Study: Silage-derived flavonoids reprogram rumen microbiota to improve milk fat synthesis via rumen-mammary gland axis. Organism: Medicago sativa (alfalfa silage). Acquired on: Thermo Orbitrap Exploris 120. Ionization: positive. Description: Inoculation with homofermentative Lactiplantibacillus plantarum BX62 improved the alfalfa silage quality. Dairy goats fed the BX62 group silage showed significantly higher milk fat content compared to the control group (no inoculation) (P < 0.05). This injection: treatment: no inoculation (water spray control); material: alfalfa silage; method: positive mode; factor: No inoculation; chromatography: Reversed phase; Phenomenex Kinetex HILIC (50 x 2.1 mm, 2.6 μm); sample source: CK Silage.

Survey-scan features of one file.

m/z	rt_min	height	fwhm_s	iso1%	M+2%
333.145	3.31	2.5e6	3	-	-
191.107	3.31	2.5e6	3	-	-
355.128	3.31	2.2e6	3	-	-
207.138	3.32	6.7e6	3	13	-
397.163	3.32	4.1e6	3	26	-
262.165	3.32	2.5e6	3	-	-
413.121	3.32	2.0e6	3	-	-
342.228	3.32	1.7e6	4	-	-
590.323	3.32	1.3e6	3	-	-
103.086	3.32	1.2e6	9	-	-
397.147	3.33	9.0e6	3	19	-
392.192	3.33	4.3e6	3	20	-
348.217	3.33	1.8e6	3	-	-
330.264	3.33	1.4e6	6	-	-
287.103	3.33	1.7e6	3	-	-
647.270	3.33	1.6e6	12	42	-
446.291	3.34	5.9e6	5	30	-
630.282	3.34	4.0e6	4	37	-
509.144	3.34	3.7e6	3	28	-
293.172	3.34	3.5e6	4	15	-
188.201	3.34	1.2e6	3	-	-
359.149	3.34	1.2e6	4	-	-
362.254	3.35	8.6e6	7	19	-
448.306	3.35	8.5e6	4	29	-
450.227	3.35	1.8e6	3	-	-
581.202	3.35	1.5e6	3	-	-
231.159	3.35	1.2e6	4	-	-
251.164	3.35	4.5e6	9	16	-
221.153	3.35	2.6e6	6	-	-
309.168	3.35	1.3e6	19	-	-
247.133	3.36	8.6e6	3	17	-
383.183	3.36	8.0e6	13	20	10
287.125	3.36	6.2e6	3	19	-
265.104	3.36	2.3e6	3	-	-
229.122	3.36	2.1e6	3	-	-
541.189	3.36	2.0e6	4	30	-
769.161	3.36	2.0e6	6	43	-
265.143	3.36	1.9e6	6	-	-
536.234	3.36	1.7e6	4	-	-
385.128	3.36	1.6e6	6	-	-
339.122	3.36	1.6e6	4	36	-
340.248	3.36	1.5e6	4	-	-
337.068	3.36	1.4e6	3	-	-
480.353	3.36	1.3e6	6	-	-
201.127	3.36	1.2e6	3	-	-
251.125	3.37	5.1e6	3	14	-
412.269	3.37	4.9e6	4	25	-
310.209	3.37	4.1e6	16	-	-
1105.543	3.37	3.6e6	3	65	41
332.279	3.37	2.8e6	4	20	-
622.253	3.37	2.6e6	4	41	-
233.153	3.37	2.6e6	15	19	-
253.178	3.37	2.4e6	7	-	-
535.108	3.37	2.0e6	4	28	-
325.163	3.37	1.9e6	8	-	-
167.143	3.37	1.7e6	3	-	-
237.052	3.37	1.4e6	3	-	-
488.304	3.37	1.4e6	6	-	-
297.167	3.37	4.5e6	8	-	-
149.132	3.37	4.2e6	3	-	-
305.247	3.37	3.5e6	6	-	-
272.222	3.37	3.0e6	3	-	-
219.174	3.37	2.9e6	4	17	-
364.198	3.37	2.8e6	4	-	-
293.151	3.37	2.5e6	3	-	-
201.164	3.37	2.5e6	3	-	-
289.253	3.37	2.4e6	5	-	-
213.185	3.37	1.8e6	3	-	-
555.205	3.37	1.7e6	4	-	-
598.256	3.37	1.7e6	4	48	-
215.070	3.37	1.7e6	5	-	-
257.081	3.37	1.6e6	3	-	-
291.157	3.37	1.4e6	3	-	-
231.135	3.37	1.3e6	3	-	-
276.196	3.37	1.3e6	2	-	-
107.085	3.37	1.2e6	4	-	-
111.020	3.38	1.6e6	58	-	-
550.249	3.38	1.4e6	4	-	-
328.221	3.38	1.4e6	8	-	-
660.194	3.38	1.2e6	3	-	-
378.264	3.39	4.5e6	4	24	-
829.182	3.39	2.3e6	4	46	-
661.287	3.39	2.0e6	4	40	-
471.347	3.39	1.8e6	4	-	-
959.484	3.39	8.2e6	3	52	26
179.143	3.39	2.2e6	4	-	-
981.466	3.39	1.9e6	4	62	29
378.321	3.39	1.7e6	3	-	-
355.173	3.39	1.4e6	4	-	-
442.316	3.40	8.1e6	5	27	-
233.175	3.40	2.9e6	3	-	-
197.153	3.40	1.7e6	3	-	-
1121.574	3.40	1.6e6	3	69	-
644.297	3.40	1.4e6	3	52	-
286.165	3.40	1.3e6	3	-	-
255.157	3.41	9.6e6	3	12	-
291.120	3.41	5.3e6	7	15	-
405.238	3.41	1.9e6	3	-	-
378.194	3.41	1.4e6	3	-	-
379.245	3.41	5.9e6	20	19	-
